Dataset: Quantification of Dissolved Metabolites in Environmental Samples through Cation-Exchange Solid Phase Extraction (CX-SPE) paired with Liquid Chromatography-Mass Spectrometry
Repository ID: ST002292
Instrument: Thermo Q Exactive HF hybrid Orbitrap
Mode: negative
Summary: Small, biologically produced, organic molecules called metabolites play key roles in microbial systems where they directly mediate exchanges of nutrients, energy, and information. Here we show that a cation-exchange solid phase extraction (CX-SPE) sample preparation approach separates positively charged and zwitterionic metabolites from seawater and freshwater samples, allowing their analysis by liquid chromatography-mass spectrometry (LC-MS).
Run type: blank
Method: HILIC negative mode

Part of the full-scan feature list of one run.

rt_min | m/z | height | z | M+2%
17.88 | 61.987 | 1.2e6 | - | -
17.88 | 80.964 | 7.8e5 | - | -
18.00 | 190.002 | 4.6e5 | 2 | -
18.16 | 61.987 | 1.2e6 | - | -
18.28 | 92.024 | 7.4e5 | - | -
18.28 | 136.051 | 6.9e5 | - | -
18.56 | 61.987 | 1.2e6 | - | -
18.56 | 95.979 | 5.0e5 | - | -
18.66 | 122.035 | 6.7e5 | - | -
18.76 | 92.024 | 6.6e5 | - | -
18.86 | 61.987 | 1.3e6 | - | -
18.88 | 92.024 | 6.4e5 | - | -
18.88 | 122.035 | 6.1e5 | - | -
18.88 | 134.035 | 6.0e5 | - | -
18.88 | 95.024 | 3.8e5 | - | -
18.89 | 136.051 | 6.4e5 | - | -
18.94 | 95.979 | 5.1e5 | - | -
19.04 | 61.987 | 1.2e6 | - | -
19.04 | 122.035 | 5.5e5 | - | -
19.24 | 92.024 | 7.7e5 | - | -
19.24 | 130.040 | 5.8e5 | - | -
19.24 | 107.024 | 5.2e5 | - | -
19.24 | 82.040 | 5.1e5 | - | -
19.26 | 120.056 | 7.2e5 | - | -
19.26 | 95.979 | 5.1e5 | - | -
19.27 | 61.987 | 1.3e6 | - | -
19.42 | 61.987 | 1.2e6 | - | -
19.54 | 92.024 | 9.0e5 | - | -
19.82 | 61.987 | 1.2e6 | - | -
19.82 | 182.490 | 3.7e5 | - | -
19.84 | 204.989 | 4.0e6 | 2 | -
19.85 | 92.024 | 7.5e5 | - | -
19.99 | 61.987 | 1.3e6 | - | -
20.02 | 134.035 | 7.5e5 | - | -
20.02 | 98.024 | 4.6e5 | - | -
20.30 | 95.979 | 5.4e5 | - | -
20.45 | 122.967 | 4.1e5 | - | -
20.46 | 61.987 | 1.3e6 | - | -
20.53 | 61.987 | 1.4e6 | - | -
20.53 | 228.932 | 7.0e5 | - | -
